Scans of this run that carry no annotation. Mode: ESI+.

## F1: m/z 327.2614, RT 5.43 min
++ 5 to 25%	102.993 109.006 111.033 117.010 117.046 121.003 141.052 145.043 240.251 309.250 310.297
+++ 25 to 60%	327.262
++++ over 60%	76.973 94.986

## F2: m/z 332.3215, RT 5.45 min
++ 5 to 25%	92.028 241.256
++++ over 60%	91.024 240.253 332.321

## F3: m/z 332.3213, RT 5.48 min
+ up to 5%	242.259
++ 5 to 25%	92.028 241.256
++++ over 60%	91.024 240.253 332.322

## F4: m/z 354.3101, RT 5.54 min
+++ 25 to 60%	60.977 76.973 78.989 97.019 103.029 111.033 113.049 127.069 135.061
++++ over 60%	74.992 94.986 99.034 117.046 131.064

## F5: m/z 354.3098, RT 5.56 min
++ 5 to 25%	85.014 135.056 313.279 324.318
+++ 25 to 60%	74.993 76.973 94.986 107.025 113.052 131.065 147.059
++++ over 60%	97.018 99.033 117.047

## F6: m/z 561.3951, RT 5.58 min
+ up to 5%	159.092 305.240 559.129 559.297 559.358 559.467
++++ over 60%	561.395

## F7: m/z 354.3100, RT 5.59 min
++ 5 to 25%	85.017 159.099
+++ 25 to 60%	76.972 94.985 97.018 113.049 118.050 127.071 131.063 135.060
++++ over 60%	60.977 74.995 99.033 117.046

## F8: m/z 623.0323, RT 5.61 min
++ 5 to 25%	289.932 331.944 351.951 393.963 413.971 415.967 455.983 457.979 475.990 541.007
+++ 25 to 60%	477.985 558.015
++++ over 60%	540.004 623.032

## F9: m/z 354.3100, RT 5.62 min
++ 5 to 25%	97.070 113.049 127.071 338.334
+++ 25 to 60%	60.976 74.993 76.973 94.988 97.016 99.033 101.012 131.063 147.062
++++ over 60%	117.046

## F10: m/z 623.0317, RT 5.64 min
++ 5 to 25%	289.932 331.944 351.953 393.964 413.971 415.967 455.983 457.978 475.989 541.008
+++ 25 to 60%	477.985 558.015
++++ over 60%	540.004 623.032

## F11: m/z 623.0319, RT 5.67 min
++ 5 to 25%	289.932 331.944 351.951 393.964 413.969 415.967 455.983 457.978 475.990 541.006
+++ 25 to 60%	477.986 558.015
++++ over 60%	540.004 623.031

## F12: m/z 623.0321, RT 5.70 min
++ 5 to 25%	289.931 331.945 351.950 393.964 413.971 415.967 455.982 457.981 475.990 541.007
+++ 25 to 60%	477.985 558.016
++++ over 60%	540.004 623.032

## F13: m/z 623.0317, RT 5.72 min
++ 5 to 25%	289.932 331.944 351.951 393.965 413.971 415.967 455.983 457.978 475.988 541.007
+++ 25 to 60%	477.986 558.016
++++ over 60%	540.004 623.031

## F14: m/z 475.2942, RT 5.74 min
+ up to 5%	325.112
++ 5 to 25%	252.035 308.103 364.167 419.228
++++ over 60%	251.032 307.099 363.163

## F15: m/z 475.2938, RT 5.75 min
+ up to 5%	147.094 269.044 419.228 473.339
++ 5 to 25%	252.036 308.100 364.168
++++ over 60%	251.033 307.098 363.164

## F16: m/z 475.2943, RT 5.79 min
++ 5 to 25%	147.093 223.045 252.034 281.038 308.100 325.106 381.177 419.228 473.320
+++ 25 to 60%	299.049 364.169
++++ over 60%	251.033 307.098 363.164

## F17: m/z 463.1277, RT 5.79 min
++ 5 to 25%	167.034 207.015 224.047 226.027 227.024 281.039 283.021 284.997 301.047 355.060
+++ 25 to 60%	300.051
++++ over 60%	223.047 225.026 299.050

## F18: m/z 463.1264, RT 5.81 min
++ 5 to 25%	207.015 224.048 226.027 227.022 281.039 282.040 283.018 284.997 301.048 355.065
+++ 25 to 60%	223.047 300.051
++++ over 60%	225.027 299.050

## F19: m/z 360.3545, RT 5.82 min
+ up to 5%	92.027
++ 5 to 25%	269.291
++++ over 60%	91.024 268.287 360.354

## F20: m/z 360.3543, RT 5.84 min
+ up to 5%	92.027
++ 5 to 25%	269.289
+++ 25 to 60%	91.024
++++ over 60%	268.286 360.354

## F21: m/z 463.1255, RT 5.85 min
++ 5 to 25%	167.033 207.013 224.048 226.026 227.023 281.039 283.022 301.050 461.321 461.357
+++ 25 to 60%	223.047 300.051
++++ over 60%	225.026 299.050

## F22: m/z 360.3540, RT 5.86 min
++ 5 to 25%	92.028 269.289
++++ over 60%	91.024 268.287 360.354

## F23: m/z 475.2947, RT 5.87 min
+ up to 5%	203.085 269.042 325.112 381.177 473.263 473.321
++ 5 to 25%	252.035 308.104 419.230
+++ 25 to 60%	363.164 364.167
++++ over 60%	251.032 307.097

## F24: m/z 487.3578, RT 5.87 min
+ up to 5%	107.054 484.304 485.110 485.409
++ 5 to 25%	485.320
++++ over 60%	487.357

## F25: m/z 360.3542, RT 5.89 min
+ up to 5%	92.026 270.292
++ 5 to 25%	269.290
++++ over 60%	91.024 268.287 360.353

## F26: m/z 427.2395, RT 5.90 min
+ up to 5%	109.072 154.991 311.283 407.303
++ 5 to 25%	170.988 188.998 301.129 302.135 316.111
+++ 25 to 60%	167.083 315.110
++++ over 60%	427.239

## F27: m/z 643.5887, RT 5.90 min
++ 5 to 25%	137.986 154.997 172.989 392.298 407.295 408.300 640.560 641.559
+++ 25 to 60%	120.988 136.984 152.980 391.298 643.589
++++ over 60%	170.993

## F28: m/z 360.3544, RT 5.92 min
++ 5 to 25%	269.290
++++ over 60%	91.024 268.287 360.354

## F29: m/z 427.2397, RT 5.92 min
+ up to 5%	83.055 98.954 127.087 131.058 185.111 316.112 317.122
++ 5 to 25%	170.990 188.996 301.129 302.131
+++ 25 to 60%	167.083 315.110
++++ over 60%	427.240

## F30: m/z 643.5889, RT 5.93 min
++ 5 to 25%	171.993 172.994 392.301 393.301 407.293 641.558
+++ 25 to 60%	120.986 136.984 152.981 154.997 391.300 640.559 643.583
++++ over 60%	170.993

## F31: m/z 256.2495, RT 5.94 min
++ 5 to 25%	88.044 95.056 102.061 130.097
++++ over 60%	256.249

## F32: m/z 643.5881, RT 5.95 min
++ 5 to 25%	120.987 154.997 155.999 171.994 172.991 392.301 407.292 641.557 643.585
+++ 25 to 60%	136.984 152.980 391.298 640.561
++++ over 60%	170.993

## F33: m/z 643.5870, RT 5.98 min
++ 5 to 25%	120.989 152.981 154.997 171.993 367.257 392.301 407.296 408.296 640.561 641.562 643.590
+++ 25 to 60%	136.984 391.300
++++ over 60%	170.993

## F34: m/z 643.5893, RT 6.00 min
++ 5 to 25%	120.988 153.979 171.994 172.990 392.302 407.295 640.563 641.558
+++ 25 to 60%	136.985 152.981 154.997 643.587
++++ over 60%	170.993 391.298

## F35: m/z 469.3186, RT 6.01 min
+ up to 5%	109.073 170.992 329.155 453.337 467.353
++ 5 to 25%	467.311
++++ over 60%	469.312

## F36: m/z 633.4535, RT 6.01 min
+ up to 5%	184.053 299.057 304.248 305.248 355.060 357.060 407.298 408.298 496.405 589.320
++ 5 to 25%	170.993 353.255 631.418
++++ over 60%	633.456

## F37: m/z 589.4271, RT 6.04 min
+ up to 5%	140.045 164.050 306.240 307.253 412.358 489.332 490.355 533.244 558.021 587.325 587.424
++ 5 to 25%	305.233 411.356
++++ over 60%	589.427

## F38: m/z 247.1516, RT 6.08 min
++ 5 to 25%	83.029 125.064 165.092 221.131
+++ 25 to 60%	148.064
++++ over 60%	124.061

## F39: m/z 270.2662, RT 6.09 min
++ 5 to 25%	88.045 95.057 102.065 116.081 186.093
++++ over 60%	270.266

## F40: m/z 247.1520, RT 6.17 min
+ up to 5%	116.939 149.070 189.092
++ 5 to 25%	107.032 125.065 165.092
+++ 25 to 60%	148.064
++++ over 60%	124.061

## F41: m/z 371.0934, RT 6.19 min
++ 5 to 25%	167.032 267.983 281.038 285.998 286.994 300.052 303.007 355.063 368.417
+++ 25 to 60%	73.014 266.985 268.964 299.049
++++ over 60%	284.997

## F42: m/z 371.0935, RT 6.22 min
++ 5 to 25%	73.013 91.027 167.035 281.041 283.019 286.995 303.008 368.418 369.415
+++ 25 to 60%	266.985 268.966 285.996 299.050
++++ over 60%	284.997

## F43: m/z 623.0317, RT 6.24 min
+ up to 5%	289.931
++ 5 to 25%	331.945 351.952 393.964 413.970 415.966 455.982 457.980 475.990 541.008
+++ 25 to 60%	477.985 558.016
++++ over 60%	540.005 623.032

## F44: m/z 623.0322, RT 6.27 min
++ 5 to 25%	289.931 331.944 351.951 393.964 413.971 415.967 455.983 457.979 475.990 541.007
+++ 25 to 60%	477.986 558.016
++++ over 60%	540.005 623.032

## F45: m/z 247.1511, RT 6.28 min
+ up to 5%	66.000 83.029
++ 5 to 25%	165.091
+++ 25 to 60%	148.063
++++ over 60%	124.061

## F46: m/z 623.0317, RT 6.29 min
++ 5 to 25%	289.931 331.945 351.950 393.964 413.971 415.966 455.982 457.979 475.990 541.007
+++ 25 to 60%	477.985 558.015
++++ over 60%	540.003 623.031

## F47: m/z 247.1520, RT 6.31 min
+ up to 5%	116.941
++ 5 to 25%	107.033 125.063 148.064 165.092
++++ over 60%	124.061

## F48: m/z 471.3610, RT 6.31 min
+ up to 5%	95.055 136.984 154.995 329.161 363.162 469.201
++ 5 to 25%	152.981 170.991 187.016 227.184
+++ 25 to 60%	469.321
++++ over 60%	471.362

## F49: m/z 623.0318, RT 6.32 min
++ 5 to 25%	289.932 331.944 351.950 393.963 413.971 415.966 455.982 457.978 475.990 541.007
+++ 25 to 60%	477.986 558.015
++++ over 60%	540.004 623.032

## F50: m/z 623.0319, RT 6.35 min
++ 5 to 25%	289.931 331.944 351.951 393.964 413.971 415.967 455.983 457.980 475.990 541.006
+++ 25 to 60%	477.985 558.016
++++ over 60%	540.004 623.032

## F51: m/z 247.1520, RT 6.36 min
+ up to 5%	221.134
++ 5 to 25%	107.033 125.062 165.091
+++ 25 to 60%	148.065
++++ over 60%	124.061

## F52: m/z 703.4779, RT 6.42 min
+ up to 5%	299.054 355.066 356.061 359.021 406.220 491.371 529.346
++ 5 to 25%	184.053 405.220 532.363 700.447 701.464
+++ 25 to 60%	531.362
++++ over 60%	703.478

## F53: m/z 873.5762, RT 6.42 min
++ 5 to 25%	531.357 545.337 715.454 717.459 739.466 743.451 745.448 757.485 771.476 827.571 856.578
+++ 25 to 60%	870.585
++++ over 60%	871.590 873.582

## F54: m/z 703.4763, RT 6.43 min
+ up to 5%	184.054 195.081 223.045 383.235 406.223
++ 5 to 25%	319.213 355.060 405.220 529.350 531.364 532.370 700.450
+++ 25 to 60%	701.460
++++ over 60%	703.477

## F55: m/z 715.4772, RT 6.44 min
+ up to 5%	184.054 195.079 319.213 385.227 541.347 544.366 589.328 672.459
++ 5 to 25%	417.221 531.360 543.362 671.452
+++ 25 to 60%	713.458
++++ over 60%	715.476

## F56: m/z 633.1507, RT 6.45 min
+ up to 5%	73.013 223.048 268.981 286.003 299.048 355.062 356.065 358.068 361.020 631.378
++ 5 to 25%	301.048 357.055 631.460
++++ over 60%	633.149

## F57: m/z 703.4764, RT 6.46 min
+ up to 5%	223.048
++ 5 to 25%	195.079 299.052 319.217 355.060 359.020 405.219 529.350 530.353 531.361 532.364 700.485
++++ over 60%	701.461 703.475

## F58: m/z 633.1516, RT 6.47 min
+ up to 5%	107.058 220.111 223.045 224.046 225.048 299.047 300.052 355.060 361.016 631.578
++ 5 to 25%	356.060 357.061 631.454
++++ over 60%	633.149

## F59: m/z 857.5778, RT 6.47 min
++ 5 to 25%	319.219 545.343 699.471 701.468 727.461 729.459 759.503 769.488 811.576 839.567 854.553 855.204
++++ over 60%	855.568 857.577

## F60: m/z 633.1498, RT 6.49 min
+ up to 5%	223.049 224.046 225.028 226.031 301.049 356.061 358.056 361.020 630.436
++ 5 to 25%	299.046 355.059 357.058 631.470
++++ over 60%	633.150

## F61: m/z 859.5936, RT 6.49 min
++ 5 to 25%	529.348 545.342 699.486 703.470 715.486 729.458 769.496 811.563 855.561 856.207 856.573 857.208
++++ over 60%	857.579 859.596

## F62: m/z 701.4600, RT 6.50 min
+ up to 5%	184.055 223.048 297.070 299.056 371.093 429.080 530.350 643.595
++ 5 to 25%	319.214 355.064 405.218 529.350 699.470
++++ over 60%	701.462

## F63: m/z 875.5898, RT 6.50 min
++ 5 to 25%	461.247 673.443 687.479 701.459 703.477 713.471 732.470 743.463 745.468 871.575
+++ 25 to 60%	717.459 872.588
++++ over 60%	873.583 875.586

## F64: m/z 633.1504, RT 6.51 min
+ up to 5%	223.047 225.045 227.023 285.000 286.994 299.052 301.048 630.470 631.407
++ 5 to 25%	355.062 356.063 357.058 631.469
++++ over 60%	633.150

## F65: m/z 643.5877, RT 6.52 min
++ 5 to 25%	171.992 172.992 373.288 393.302 407.293 641.469
+++ 25 to 60%	120.988 136.984 152.980 154.997 392.299
++++ over 60%	170.993 391.298 643.588

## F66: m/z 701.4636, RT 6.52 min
+ up to 5%	170.993 184.056 223.046 359.022 698.479
++ 5 to 25%	299.049 319.216 355.062 356.064 405.218 529.346 530.351
+++ 25 to 60%	699.478
++++ over 60%	701.460

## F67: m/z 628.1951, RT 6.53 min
++ 5 to 25%	167.035 170.994 281.039 285.999 300.050 357.058 371.091
+++ 25 to 60%	223.046 225.027 284.997 299.050 356.062 359.020
++++ over 60%	355.061

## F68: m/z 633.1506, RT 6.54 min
+ up to 5%	224.049 225.044 286.996 299.052 300.050 355.061 356.063 358.060 631.474
++ 5 to 25%	223.046 284.997 301.049 357.060
++++ over 60%	633.150

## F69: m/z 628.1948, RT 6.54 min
++ 5 to 25%	170.993 224.048 225.026 286.000 300.050 357.059 360.021 371.093
+++ 25 to 60%	223.046 284.998 299.050 356.061 359.021
++++ over 60%	355.061

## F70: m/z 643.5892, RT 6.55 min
+ up to 5%	172.990
++ 5 to 25%	153.982 171.994 640.415 641.358 641.431
+++ 25 to 60%	120.987 152.980 154.996 392.301 643.591
++++ over 60%	136.984 170.993 391.299

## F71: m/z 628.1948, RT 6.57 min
++ 5 to 25%	224.048 281.039 285.998 300.051 357.058 371.092 429.082
+++ 25 to 60%	223.047 225.028 284.997 299.050 356.061 359.020
++++ over 60%	355.061

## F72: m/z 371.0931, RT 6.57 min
++ 5 to 25%	91.027 267.986 283.019 286.995 300.047 303.010 369.421
+++ 25 to 60%	73.014 266.987 268.965 285.995 299.050 368.419
++++ over 60%	284.998

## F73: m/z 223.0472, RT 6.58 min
+ up to 5%	137.940
++ 5 to 25%	73.014 151.002 169.015 196.956 209.996 210.983
++++ over 60%	190.981 207.015 208.994

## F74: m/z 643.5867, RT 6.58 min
++ 5 to 25%	153.979 171.991 172.990 392.300 393.303 407.290 641.470
+++ 25 to 60%	120.987 136.984 152.979 154.997 643.591
++++ over 60%	170.993 391.297

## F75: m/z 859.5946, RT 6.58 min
++ 5 to 25%	319.214 335.208 545.344 701.460 715.470 729.463 730.461 732.474 811.575 841.581 857.198
+++ 25 to 60%	856.564
++++ over 60%	857.578 859.592

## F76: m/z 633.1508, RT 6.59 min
+ up to 5%	224.048 225.028 284.997 286.994 300.051 358.060 361.017
++ 5 to 25%	223.047 299.049 301.048 355.061 356.061 357.059
++++ over 60%	633.149

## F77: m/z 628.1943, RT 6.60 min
++ 5 to 25%	224.047 281.039 285.996 300.051 357.057 371.093 429.083
+++ 25 to 60%	225.027 284.998 299.050 356.062 359.019
++++ over 60%	223.047 355.061

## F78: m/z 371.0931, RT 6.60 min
++ 5 to 25%	149.022 167.034 283.016 285.996 286.996 300.053 303.006 369.420
+++ 25 to 60%	73.013 266.984 268.965 299.050 368.418
++++ over 60%	284.996

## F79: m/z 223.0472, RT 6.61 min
++ 5 to 25%	73.014 136.983 155.953 169.013 191.983 194.976 208.020 209.995 210.998
+++ 25 to 60%	190.983 207.016
++++ over 60%	208.995

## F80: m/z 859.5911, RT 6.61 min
++ 5 to 25%	531.364 701.497 703.474 715.471 729.456 731.468 759.496 769.484 811.576 855.553 857.206
+++ 25 to 60%	856.569
++++ over 60%	857.583 859.593

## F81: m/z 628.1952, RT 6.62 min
++ 5 to 25%	152.981 224.048 285.997 300.049 357.059 359.019 371.093
+++ 25 to 60%	170.992 225.027 284.998 356.061
++++ over 60%	223.047 299.051 355.062

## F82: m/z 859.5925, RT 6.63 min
++ 5 to 25%	561.339 701.455 703.474 715.484 727.442 729.462 730.465 839.569 855.571 856.212 857.204
+++ 25 to 60%	856.572
++++ over 60%	857.585 859.594

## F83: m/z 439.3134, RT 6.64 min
+ up to 5%	287.223
++ 5 to 25%	107.058 174.004 209.061 437.332 439.317
++++ over 60%	173.000 437.189

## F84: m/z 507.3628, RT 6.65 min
+ up to 5%	111.051 121.002 249.133 251.115 283.247 313.280 469.366 504.405 505.339
++ 5 to 25%	109.073 195.080 505.386 505.419
++++ over 60%	507.362

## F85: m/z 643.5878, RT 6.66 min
++ 5 to 25%	154.996 171.993 373.292 392.302 393.297 407.292 640.416 641.441
+++ 25 to 60%	120.987 136.984 152.980 643.588
++++ over 60%	170.993 391.296

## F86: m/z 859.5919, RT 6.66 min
++ 5 to 25%	531.364 545.345 703.475 715.477 727.436 730.473 731.470 813.577 839.569 856.593 857.206
+++ 25 to 60%	729.460
++++ over 60%	857.580 859.592

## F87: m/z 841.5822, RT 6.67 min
+ up to 5%	319.213 643.454 671.486
++ 5 to 25%	335.210 529.354 531.360 543.327 545.346 669.469 713.461 715.477 838.555
+++ 25 to 60%	839.565
++++ over 60%	841.583

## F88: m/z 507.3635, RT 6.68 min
++ 5 to 25%	95.057 121.075 195.081 249.133 251.108 256.250 283.252 313.264 469.329 469.364 504.394 505.333 505.413
++++ over 60%	507.362

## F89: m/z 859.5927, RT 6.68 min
++ 5 to 25%	531.358 545.340 659.455 701.462 703.478 729.455 730.460 759.511 811.564 855.573 857.201
+++ 25 to 60%	856.581
++++ over 60%	857.583 859.594

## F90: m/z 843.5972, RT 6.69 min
+ up to 5%	669.468 714.465 729.494 825.587 839.559
++ 5 to 25%	335.212 531.363 545.342 671.491 713.453 715.479 840.575
++++ over 60%	841.584 843.597

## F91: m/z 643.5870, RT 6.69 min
++ 5 to 25%	120.988 139.000 154.998 155.998 171.994 389.285 393.296 641.467
+++ 25 to 60%	136.983 152.980 392.299 643.590
++++ over 60%	170.993 391.299

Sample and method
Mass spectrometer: impact HD
This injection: run type: pooled QC
Title: Human Skin Microbiome Isolates
Keywords: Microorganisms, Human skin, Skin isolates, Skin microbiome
